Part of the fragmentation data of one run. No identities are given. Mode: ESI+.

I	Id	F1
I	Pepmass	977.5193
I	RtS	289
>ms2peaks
337.255 [2]
355.266 [51]
356.269 [12]
357.274 [2]
373.276 [100]
374.279 [27]
375.282 [4]
391.287 [4]
781.562 [7]
782.566 [4]
//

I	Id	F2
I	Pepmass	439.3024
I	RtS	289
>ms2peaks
85.034 [35]
103.080 [22]
123.048 [67]
131.075 [100]
144.106 [14]
249.189 [19]
277.183 [66]
278.184 [14]
379.213 [12]
419.244 [12]
//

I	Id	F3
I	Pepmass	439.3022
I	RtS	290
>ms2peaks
85.034 [23]
103.080 [28]
117.095 [7]
123.048 [36]
131.075 [100]
132.080 [11]
249.188 [7]
277.184 [29]
278.185 [7]
419.243 [8]
//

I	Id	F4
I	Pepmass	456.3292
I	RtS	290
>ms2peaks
103.080 [17]
117.096 [6]
131.074 [100]
132.078 [6]
149.102 [3]
175.138 [4]
189.117 [6]
303.054 [4]
389.253 [34]
454.328 [7]
//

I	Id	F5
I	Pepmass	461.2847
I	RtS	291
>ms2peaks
331.212 [2]
389.254 [100]
390.257 [22]
391.258 [3]
//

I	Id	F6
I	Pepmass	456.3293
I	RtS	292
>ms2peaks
59.056 [2]
103.080 [18]
117.095 [5]
131.075 [100]
132.078 [7]
175.136 [4]
189.117 [5]
351.188 [3]
389.254 [38]
454.331 [2]
//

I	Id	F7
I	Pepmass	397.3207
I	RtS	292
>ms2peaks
109.105 [61]
119.091 [77]
121.106 [50]
133.106 [56]
145.106 [81]
159.121 [85]
253.199 [74]
271.207 [84]
379.303 [100]
395.242 [68]
//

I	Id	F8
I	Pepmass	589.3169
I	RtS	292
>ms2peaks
299.142 [22]
300.146 [4]
348.209 [9]
392.199 [6]
406.215 [8]
421.238 [9]
464.220 [49]
465.227 [46]
466.235 [100]
467.239 [23]
//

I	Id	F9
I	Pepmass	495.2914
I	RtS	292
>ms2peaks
109.105 [39]
136.080 [66]
165.059 [44]
182.085 [51]
253.201 [31]
271.209 [94]
331.084 [99]
369.147 [100]
379.300 [44]
397.315 [31]
//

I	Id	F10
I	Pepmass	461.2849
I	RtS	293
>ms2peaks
225.164 [1]
331.212 [2]
337.121 [2]
338.127 [1]
339.137 [2]
389.254 [100]
390.257 [21]
391.259 [2]
//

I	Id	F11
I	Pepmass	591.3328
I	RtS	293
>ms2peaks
299.142 [24]
300.146 [5]
348.209 [6]
406.215 [6]
421.238 [7]
464.220 [29]
465.227 [25]
466.236 [100]
467.239 [30]
589.303 [10]
//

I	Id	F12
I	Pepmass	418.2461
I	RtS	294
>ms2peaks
145.104 [21]
159.122 [18]
213.164 [14]
225.164 [26]
228.052 [67]
229.059 [100]
230.064 [18]
302.145 [43]
371.215 [31]
381.317 [18]
//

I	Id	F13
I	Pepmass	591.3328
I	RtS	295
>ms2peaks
299.143 [26]
343.168 [27]
344.173 [14]
406.215 [7]
464.220 [33]
465.227 [28]
466.236 [100]
467.239 [29]
468.245 [7]
589.303 [11]
//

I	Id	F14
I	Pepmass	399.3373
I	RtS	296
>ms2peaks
107.092 [22]
109.106 [20]
145.105 [34]
147.122 [18]
159.121 [32]
199.152 [20]
213.167 [38]
227.181 [19]
381.318 [100]
382.321 [24]
//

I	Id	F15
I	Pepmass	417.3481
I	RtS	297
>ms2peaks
145.105 [28]
147.120 [18]
159.120 [27]
213.167 [28]
227.184 [19]
255.214 [28]
302.148 [19]
381.317 [100]
382.319 [25]
399.329 [44]
//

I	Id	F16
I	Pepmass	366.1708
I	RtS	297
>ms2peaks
119.090 [2]
133.105 [2]
134.051 [4]
182.054 [100]
183.055 [9]
184.047 [3]
194.053 [21]
228.050 [3]
250.116 [52]
251.117 [5]
//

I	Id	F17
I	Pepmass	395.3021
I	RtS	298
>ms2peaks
147.085 [59]
151.080 [47]
163.080 [54]
175.079 [56]
245.193 [47]
273.188 [56]
330.246 [100]
359.271 [97]
360.258 [60]
377.283 [100]
//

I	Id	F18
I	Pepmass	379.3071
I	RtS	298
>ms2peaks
72.086 [32]
95.090 [37]
107.090 [26]
109.106 [30]
113.064 [23]
119.090 [27]
245.195 [30]
344.262 [76]
361.288 [59]
362.273 [100]
//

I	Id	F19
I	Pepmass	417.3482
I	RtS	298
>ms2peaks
121.106 [28]
133.105 [28]
145.106 [44]
147.119 [28]
159.121 [40]
199.152 [30]
213.164 [31]
230.126 [35]
381.319 [100]
399.328 [36]
//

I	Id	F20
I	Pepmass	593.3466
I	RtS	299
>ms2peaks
299.140 [13]
343.168 [77]
344.175 [100]
345.178 [21]
466.235 [56]
467.239 [22]
468.252 [22]
469.258 [22]
591.321 [25]
593.339 [55]
//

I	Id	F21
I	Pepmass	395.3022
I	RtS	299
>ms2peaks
147.084 [66]
151.079 [38]
163.080 [54]
175.116 [42]
245.193 [68]
273.188 [56]
330.246 [93]
359.272 [95]
360.259 [46]
377.283 [100]
//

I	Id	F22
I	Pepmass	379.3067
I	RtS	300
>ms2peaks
72.086 [64]
81.075 [32]
95.091 [60]
109.105 [47]
147.083 [38]
161.100 [33]
245.195 [57]
344.261 [97]
361.290 [51]
362.274 [100]
//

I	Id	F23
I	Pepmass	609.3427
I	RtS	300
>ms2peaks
148.080 [41]
150.095 [12]
166.090 [100]
167.093 [10]
168.106 [34]
180.107 [10]
273.162 [24]
275.178 [14]
291.173 [40]
293.189 [31]
//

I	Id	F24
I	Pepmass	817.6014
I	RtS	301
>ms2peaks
159.121 [5]
313.220 [3]
337.256 [10]
338.259 [3]
355.266 [100]
356.269 [28]
357.273 [4]
373.277 [65]
374.280 [19]
391.287 [4]
//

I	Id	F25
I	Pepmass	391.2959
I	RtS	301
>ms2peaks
133.105 [18]
135.121 [23]
147.121 [30]
159.121 [55]
161.137 [33]
173.137 [19]
213.167 [17]
337.256 [17]
355.266 [100]
356.270 [24]
//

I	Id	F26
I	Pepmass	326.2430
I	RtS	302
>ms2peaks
86.102 [48]
107.091 [18]
132.106 [39]
133.105 [33]
135.122 [18]
149.138 [29]
151.116 [18]
159.121 [31]
177.131 [21]
324.237 [100]
//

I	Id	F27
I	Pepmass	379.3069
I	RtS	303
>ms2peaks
147.085 [44]
151.080 [27]
161.100 [23]
163.080 [39]
175.079 [35]
175.116 [25]
245.194 [38]
273.189 [39]
344.262 [100]
361.288 [93]
//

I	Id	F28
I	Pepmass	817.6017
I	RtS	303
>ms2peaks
159.121 [5]
161.137 [3]
337.256 [11]
338.258 [3]
355.266 [100]
356.269 [28]
357.272 [3]
373.276 [63]
374.280 [18]
391.287 [4]
//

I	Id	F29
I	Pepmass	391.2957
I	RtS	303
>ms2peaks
133.106 [23]
135.121 [24]
145.105 [19]
147.121 [33]
159.121 [54]
161.136 [30]
173.137 [21]
337.256 [40]
355.266 [100]
356.269 [21]
//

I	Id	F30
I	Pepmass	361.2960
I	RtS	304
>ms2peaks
109.106 [47]
147.084 [58]
161.100 [44]
163.078 [41]
175.079 [52]
175.116 [46]
245.194 [49]
253.091 [89]
273.188 [48]
344.262 [100]
//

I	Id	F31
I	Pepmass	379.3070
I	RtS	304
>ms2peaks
147.085 [47]
151.080 [34]
161.100 [24]
163.080 [42]
175.080 [40]
175.116 [26]
245.194 [42]
273.189 [41]
344.262 [100]
361.289 [98]
//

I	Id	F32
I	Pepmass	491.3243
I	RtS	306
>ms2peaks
84.086 [20]
128.075 [25]
130.090 [39]
183.189 [24]
255.174 [78]
327.199 [33]
404.234 [24]
405.242 [29]
473.304 [100]
474.307 [28]
//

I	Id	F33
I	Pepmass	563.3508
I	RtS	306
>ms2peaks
85.034 [14]
121.107 [9]
126.027 [37]
135.121 [10]
144.106 [15]
277.219 [31]
379.250 [11]
437.340 [19]
438.324 [100]
439.329 [34]
//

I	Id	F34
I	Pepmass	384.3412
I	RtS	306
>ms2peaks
72.087 [11]
95.090 [6]
109.105 [5]
121.106 [6]
133.105 [5]
330.280 [6]
348.293 [100]
349.296 [30]
365.320 [42]
366.322 [13]
//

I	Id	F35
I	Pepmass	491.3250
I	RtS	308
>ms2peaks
84.086 [29]
128.075 [34]
130.091 [50]
183.189 [37]
255.174 [85]
327.200 [37]
404.235 [27]
405.240 [29]
473.303 [100]
474.309 [32]
//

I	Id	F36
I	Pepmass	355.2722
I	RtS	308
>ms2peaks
143.091 [58]
145.105 [100]
157.106 [70]
159.123 [84]
161.138 [48]
171.120 [56]
185.137 [67]
199.152 [54]
227.149 [45]
324.293 [52]
//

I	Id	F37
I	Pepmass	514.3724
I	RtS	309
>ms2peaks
103.080 [12]
117.096 [9]
131.075 [100]
132.078 [7]
147.122 [3]
175.138 [5]
188.076 [5]
189.116 [8]
310.184 [6]
447.296 [25]
//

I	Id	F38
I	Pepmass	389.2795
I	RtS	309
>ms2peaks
133.105 [36]
135.121 [29]
145.106 [29]
147.121 [42]
159.122 [72]
161.137 [41]
173.136 [30]
199.153 [31]
353.250 [41]
355.266 [100]
//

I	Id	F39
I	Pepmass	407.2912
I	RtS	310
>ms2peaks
130.091 [22]
145.105 [24]
197.137 [23]
213.168 [38]
243.142 [26]
307.244 [27]
335.240 [30]
353.252 [100]
354.254 [29]
371.263 [30]
//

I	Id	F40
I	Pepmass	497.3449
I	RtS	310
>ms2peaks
103.080 [27]
131.075 [100]
132.078 [7]
135.121 [4]
145.106 [5]
149.100 [24]
189.131 [12]
333.157 [5]
351.166 [8]
464.289 [6]
//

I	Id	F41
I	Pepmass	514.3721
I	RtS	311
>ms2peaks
59.057 [2]
103.080 [16]
117.096 [5]
131.075 [100]
132.078 [8]
175.137 [5]
189.116 [7]
247.156 [2]
259.185 [3]
447.296 [26]
//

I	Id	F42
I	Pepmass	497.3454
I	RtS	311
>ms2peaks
85.070 [3]
103.080 [20]
117.095 [6]
131.075 [100]
132.080 [4]
149.101 [44]
150.102 [5]
175.116 [3]
189.131 [17]
203.146 [4]
//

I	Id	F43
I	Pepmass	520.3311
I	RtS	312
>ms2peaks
389.255 [2]
447.295 [100]
448.299 [21]
449.300 [4]
//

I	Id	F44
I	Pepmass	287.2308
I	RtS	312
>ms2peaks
95.091 [24]
107.090 [15]
159.121 [21]
196.099 [16]
200.116 [17]
206.119 [23]
215.124 [70]
224.129 [100]
233.135 [39]
269.111 [13]
//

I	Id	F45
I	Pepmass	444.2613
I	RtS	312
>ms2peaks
122.065 [20]
124.080 [32]
138.096 [100]
139.099 [8]
140.111 [31]
207.152 [17]
251.179 [45]
252.181 [8]
253.194 [10]
279.174 [8]
//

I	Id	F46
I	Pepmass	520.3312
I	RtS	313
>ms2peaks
389.256 [1]
447.295 [100]
448.299 [21]
449.300 [4]
//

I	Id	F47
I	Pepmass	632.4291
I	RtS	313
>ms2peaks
345.150 [22]
355.266 [100]
356.271 [28]
373.277 [26]
391.287 [18]
429.236 [17]
447.243 [67]
448.245 [20]
465.255 [46]
483.266 [16]
//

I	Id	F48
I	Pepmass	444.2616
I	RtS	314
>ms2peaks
122.064 [19]
124.080 [25]
138.096 [100]
139.099 [8]
140.111 [23]
207.153 [18]
251.180 [39]
252.183 [7]
253.193 [6]
279.176 [7]
//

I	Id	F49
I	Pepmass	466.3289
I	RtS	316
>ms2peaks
85.033 [53]
123.048 [99]
124.052 [11]
144.107 [17]
149.065 [6]
163.079 [8]
277.219 [23]
305.215 [100]
306.218 [19]
407.245 [19]
//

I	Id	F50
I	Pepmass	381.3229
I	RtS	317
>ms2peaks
135.084 [17]
151.080 [59]
163.080 [49]
257.194 [16]
275.204 [43]
292.230 [29]
346.277 [94]
347.280 [19]
363.303 [100]
364.305 [18]
//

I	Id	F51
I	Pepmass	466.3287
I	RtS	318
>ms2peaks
85.033 [40]
107.090 [9]
123.048 [100]
124.052 [13]
133.107 [10]
137.065 [10]
277.219 [23]
305.214 [95]
306.216 [17]
407.248 [16]
//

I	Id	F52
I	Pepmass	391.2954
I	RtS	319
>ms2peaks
107.090 [24]
135.120 [25]
145.105 [30]
147.121 [37]
149.136 [26]
159.121 [61]
161.137 [38]
337.252 [34]
355.265 [100]
356.270 [24]
//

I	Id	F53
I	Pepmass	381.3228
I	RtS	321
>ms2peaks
135.085 [16]
151.079 [59]
163.080 [52]
257.193 [16]
275.204 [42]
292.230 [29]
346.277 [100]
347.281 [17]
363.304 [95]
364.305 [20]
//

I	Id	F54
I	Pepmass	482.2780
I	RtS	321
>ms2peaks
86.102 [19]
158.101 [42]
169.138 [21]
176.111 [100]
188.147 [36]
245.169 [22]
289.194 [89]
290.197 [18]
335.193 [42]
353.203 [32]
//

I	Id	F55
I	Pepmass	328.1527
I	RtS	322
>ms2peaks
208.104 [28]
209.109 [17]
215.111 [19]
238.114 [92]
239.120 [20]
245.121 [27]
259.120 [28]
268.124 [100]
275.132 [23]
298.135 [92]
//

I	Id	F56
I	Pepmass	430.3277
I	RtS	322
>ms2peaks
85.033 [100]
121.106 [18]
144.105 [32]
159.120 [17]
205.200 [20]
223.208 [30]
251.204 [16]
287.225 [74]
325.239 [33]
353.238 [18]
//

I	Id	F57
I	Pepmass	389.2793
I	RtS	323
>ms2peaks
107.091 [38]
119.090 [37]
133.105 [46]
135.121 [42]
145.106 [40]
157.105 [37]
159.121 [57]
335.240 [45]
353.251 [100]
371.261 [58]
//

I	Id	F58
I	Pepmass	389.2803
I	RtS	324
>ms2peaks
107.090 [33]
119.090 [33]
133.105 [43]
145.106 [33]
147.121 [74]
159.121 [45]
161.136 [56]
213.168 [42]
353.251 [43]
355.266 [100]
//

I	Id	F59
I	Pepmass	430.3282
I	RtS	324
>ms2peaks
85.033 [100]
147.120 [46]
159.122 [29]
287.223 [66]
325.241 [37]
355.266 [29]
356.269 [62]
374.280 [40]
395.297 [45]
413.307 [64]
//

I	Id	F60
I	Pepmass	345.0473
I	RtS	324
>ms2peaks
240.236 [33]
241.047 [73]
241.239 [6]
242.048 [11]
258.008 [49]
259.009 [6]
284.013 [6]
299.034 [100]
300.039 [21]
301.036 [8]
//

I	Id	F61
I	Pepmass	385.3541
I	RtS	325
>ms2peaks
72.088 [12]
81.074 [13]
95.089 [19]
109.107 [11]
121.104 [15]
159.120 [11]
350.307 [100]
351.312 [26]
367.335 [52]
383.241 [81]
//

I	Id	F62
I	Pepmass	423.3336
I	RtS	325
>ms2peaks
147.122 [12]
161.137 [9]
213.167 [8]
245.156 [9]
247.172 [8]
261.187 [7]
337.255 [9]
355.266 [100]
356.269 [9]
373.275 [23]
//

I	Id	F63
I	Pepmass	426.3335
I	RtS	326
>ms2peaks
147.120 [6]
159.121 [6]
199.152 [5]
213.167 [8]
245.156 [7]
247.173 [5]
337.255 [4]
355.266 [100]
356.269 [24]
373.279 [12]
//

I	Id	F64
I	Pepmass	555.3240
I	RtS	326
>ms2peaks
85.033 [94]
130.090 [65]
131.074 [31]
133.106 [31]
144.107 [59]
189.168 [45]
274.114 [33]
277.092 [35]
333.209 [100]
355.264 [29]
//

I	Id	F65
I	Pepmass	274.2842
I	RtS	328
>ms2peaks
88.080 [90]
106.092 [44]
121.106 [32]
149.100 [100]
159.031 [56]
186.040 [50]
212.243 [59]
214.035 [91]
230.248 [23]
256.266 [100]
//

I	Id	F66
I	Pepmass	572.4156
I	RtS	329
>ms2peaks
103.080 [16]
117.096 [8]
131.075 [100]
132.079 [5]
175.137 [9]
189.116 [6]
233.179 [2]
247.156 [4]
505.338 [12]
555.374 [1]
//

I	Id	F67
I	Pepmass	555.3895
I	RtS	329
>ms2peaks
85.034 [5]
103.080 [25]
117.095 [9]
131.075 [100]
132.079 [8]
175.138 [6]
277.092 [7]
455.315 [28]
456.319 [7]
523.355 [10]
//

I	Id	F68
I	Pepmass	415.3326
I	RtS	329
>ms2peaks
85.033 [70]
145.105 [36]
147.121 [21]
159.122 [27]
161.138 [23]
199.152 [21]
213.169 [27]
255.214 [20]
397.313 [100]
398.314 [29]
//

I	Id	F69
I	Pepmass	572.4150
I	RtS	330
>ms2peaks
103.080 [16]
117.095 [7]
131.075 [100]
132.078 [8]
175.137 [4]
189.116 [7]
247.158 [4]
305.199 [2]
505.336 [12]
555.373 [1]
//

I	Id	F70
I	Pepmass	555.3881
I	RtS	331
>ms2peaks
103.080 [19]
117.095 [6]
131.075 [100]
132.079 [7]
175.135 [4]
182.083 [3]
189.115 [4]
277.092 [4]
455.315 [10]
523.351 [3]
//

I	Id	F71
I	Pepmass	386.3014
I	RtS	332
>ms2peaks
81.076 [18]
83.090 [10]
85.033 [9]
95.091 [100]
109.106 [79]
123.121 [18]
144.106 [25]
145.054 [10]
165.169 [44]
183.178 [50]
//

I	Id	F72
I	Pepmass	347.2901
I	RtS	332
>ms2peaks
81.075 [53]
95.091 [84]
107.091 [38]
109.106 [69]
121.106 [49]
123.121 [31]
135.121 [67]
161.137 [36]
261.225 [65]
279.235 [100]
//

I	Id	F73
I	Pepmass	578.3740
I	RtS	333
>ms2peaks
447.294 [2]
505.337 [100]
506.340 [26]
507.342 [6]
//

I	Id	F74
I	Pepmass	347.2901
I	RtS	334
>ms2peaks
81.075 [51]
93.075 [32]
95.090 [100]
107.090 [37]
109.106 [67]
121.106 [53]
123.122 [27]
135.121 [52]
261.224 [34]
279.235 [67]
//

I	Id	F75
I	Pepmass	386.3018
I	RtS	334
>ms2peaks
155.090 [42]
173.100 [54]
183.121 [55]
197.135 [27]
210.144 [47]
211.150 [24]
311.203 [93]
351.234 [29]
369.245 [100]
370.249 [25]
//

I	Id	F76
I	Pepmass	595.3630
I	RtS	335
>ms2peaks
124.081 [4]
180.106 [100]
181.110 [11]
303.174 [51]
304.175 [9]
343.168 [7]
344.175 [7]
462.268 [4]
468.252 [7]
470.266 [5]
//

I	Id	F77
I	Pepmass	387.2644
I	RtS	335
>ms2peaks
155.090 [34]
171.120 [19]
173.100 [48]
183.121 [53]
197.138 [23]
210.144 [55]
311.203 [67]
312.207 [19]
351.233 [26]
369.244 [100]
//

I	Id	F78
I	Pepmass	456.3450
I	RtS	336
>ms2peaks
85.033 [100]
121.106 [39]
135.121 [39]
144.106 [32]
149.100 [22]
149.137 [19]
161.137 [20]
277.220 [87]
361.243 [25]
379.251 [33]
//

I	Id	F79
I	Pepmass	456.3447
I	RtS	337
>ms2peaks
85.033 [100]
121.106 [40]
135.121 [38]
144.107 [33]
149.100 [89]
149.137 [24]
189.132 [41]
277.219 [85]
361.241 [25]
379.250 [26]
//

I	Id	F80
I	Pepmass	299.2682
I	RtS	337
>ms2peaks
81.075 [62]
83.090 [44]
95.090 [100]
107.090 [41]
109.106 [80]
121.105 [49]
133.106 [35]
135.121 [35]
147.121 [48]
161.137 [36]
//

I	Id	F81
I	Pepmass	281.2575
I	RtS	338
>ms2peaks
81.075 [70]
93.075 [47]
95.090 [100]
107.089 [43]
109.105 [56]
119.090 [44]
121.106 [54]
133.106 [48]
135.121 [45]
147.121 [48]
//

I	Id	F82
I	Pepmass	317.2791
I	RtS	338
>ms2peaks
81.075 [56]
83.091 [54]
95.090 [100]
97.106 [56]
109.106 [77]
121.106 [59]
133.105 [61]
135.121 [64]
147.121 [57]
149.137 [57]
//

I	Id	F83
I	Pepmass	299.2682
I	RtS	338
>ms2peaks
81.075 [56]
83.091 [36]
93.075 [43]
95.091 [100]
107.090 [35]
109.106 [51]
121.106 [53]
133.106 [39]
135.121 [38]
147.121 [31]
//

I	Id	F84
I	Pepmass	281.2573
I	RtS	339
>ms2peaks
81.075 [65]
83.091 [44]
93.075 [57]
95.090 [100]
105.075 [45]
107.090 [43]
109.106 [73]
121.105 [49]
133.105 [56]
135.121 [37]
//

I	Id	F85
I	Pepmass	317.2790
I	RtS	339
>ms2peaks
81.075 [55]
83.091 [50]
95.090 [100]
97.106 [51]
107.090 [47]
109.106 [75]
121.106 [70]
133.106 [56]
135.121 [56]
147.121 [49]
//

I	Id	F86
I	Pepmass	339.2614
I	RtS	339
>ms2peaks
107.091 [3]
119.089 [2]
121.107 [3]
149.100 [3]
182.064 [3]
228.051 [100]
229.055 [16]
230.049 [6]
282.031 [3]
339.257 [14]
//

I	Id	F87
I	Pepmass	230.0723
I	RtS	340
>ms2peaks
130.034 [23]
156.085 [8]
158.065 [38]
169.056 [42]
170.063 [7]
174.042 [23]
197.086 [9]
202.036 [100]
203.040 [10]
215.044 [8]
//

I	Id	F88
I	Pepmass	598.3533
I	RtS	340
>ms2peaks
146.064 [10]
162.059 [100]
163.062 [11]
180.106 [10]
190.054 [53]
191.057 [6]
208.064 [75]
209.067 [8]
337.257 [5]
355.266 [9]
//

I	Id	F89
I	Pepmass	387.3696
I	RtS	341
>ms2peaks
109.069 [21]
126.026 [27]
147.122 [25]
159.122 [20]
161.136 [23]
335.238 [20]
352.325 [100]
353.250 [32]
369.351 [39]
371.261 [30]
//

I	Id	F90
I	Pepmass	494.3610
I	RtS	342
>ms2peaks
85.034 [53]
123.049 [98]
124.052 [7]
144.106 [14]
149.101 [6]
305.251 [20]
333.246 [100]
334.249 [25]
435.277 [22]
436.281 [7]
//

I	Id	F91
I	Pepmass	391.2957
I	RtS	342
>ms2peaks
133.105 [29]
145.106 [29]
147.121 [49]
159.121 [47]
161.137 [35]
215.184 [31]
309.261 [34]
327.272 [40]
337.255 [30]
355.266 [100]
//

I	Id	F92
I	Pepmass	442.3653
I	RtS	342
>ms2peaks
83.091 [6]
85.034 [100]
95.090 [7]
97.106 [4]
109.106 [6]
121.106 [4]
135.121 [5]
144.106 [25]
149.101 [4]
263.240 [9]
//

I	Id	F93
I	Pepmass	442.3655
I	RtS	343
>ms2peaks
81.075 [5]
85.034 [100]
86.037 [5]
95.090 [7]
109.106 [7]
121.105 [6]
144.106 [22]
147.120 [6]
149.100 [9]
263.241 [7]
//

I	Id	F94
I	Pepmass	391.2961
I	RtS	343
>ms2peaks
105.074 [21]
133.106 [35]
135.121 [20]
145.106 [25]
147.121 [27]
159.121 [74]
161.137 [30]
337.256 [24]
355.266 [100]
356.270 [25]
//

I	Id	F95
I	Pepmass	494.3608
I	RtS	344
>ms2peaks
85.034 [54]
123.049 [91]
144.107 [17]
149.100 [32]
165.095 [18]
189.131 [27]
305.252 [30]
333.246 [100]
334.248 [26]
435.276 [24]
//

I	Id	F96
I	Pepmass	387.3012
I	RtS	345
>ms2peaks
119.090 [33]
133.106 [52]
135.122 [40]
145.105 [31]
147.121 [66]
159.121 [84]
161.136 [59]
173.137 [37]
213.168 [36]
369.281 [100]
//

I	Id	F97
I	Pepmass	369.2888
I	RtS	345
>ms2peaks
85.033 [95]
105.075 [52]
107.090 [56]
119.089 [75]
133.106 [63]
147.121 [100]
159.121 [86]
161.137 [89]
173.135 [66]
199.150 [64]
//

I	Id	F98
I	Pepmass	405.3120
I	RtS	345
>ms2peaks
133.106 [35]
135.122 [41]
145.104 [29]
147.121 [60]
159.120 [69]
161.137 [58]
173.137 [41]
177.131 [39]
213.167 [31]
369.282 [100]
//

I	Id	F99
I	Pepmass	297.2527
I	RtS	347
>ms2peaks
81.075 [50]
93.075 [51]
95.090 [100]
107.090 [46]
109.106 [52]
121.106 [67]
123.121 [26]
135.121 [42]
261.225 [33]
279.236 [59]
//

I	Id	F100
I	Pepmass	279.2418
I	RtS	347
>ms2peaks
79.060 [40]
81.075 [86]
91.060 [38]
93.075 [70]
95.090 [100]
105.076 [37]
107.091 [54]
109.107 [90]
121.106 [71]
135.121 [41]
//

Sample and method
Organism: Mus musculus
Mass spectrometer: impact
Treatment: Trypanosoma cruzi infection (CL+Luc)
Method: LC-MS C18 positive ESI, maXis Impact
Infection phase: post
Extract: 50% methanol
Material: feces
Latitude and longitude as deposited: 32.84 N, 117.26 W
Health: Chagas disease (infected)
Time: day 17 post-infection
Keywords: Chagas, fecal, Trypanosoma cruzi
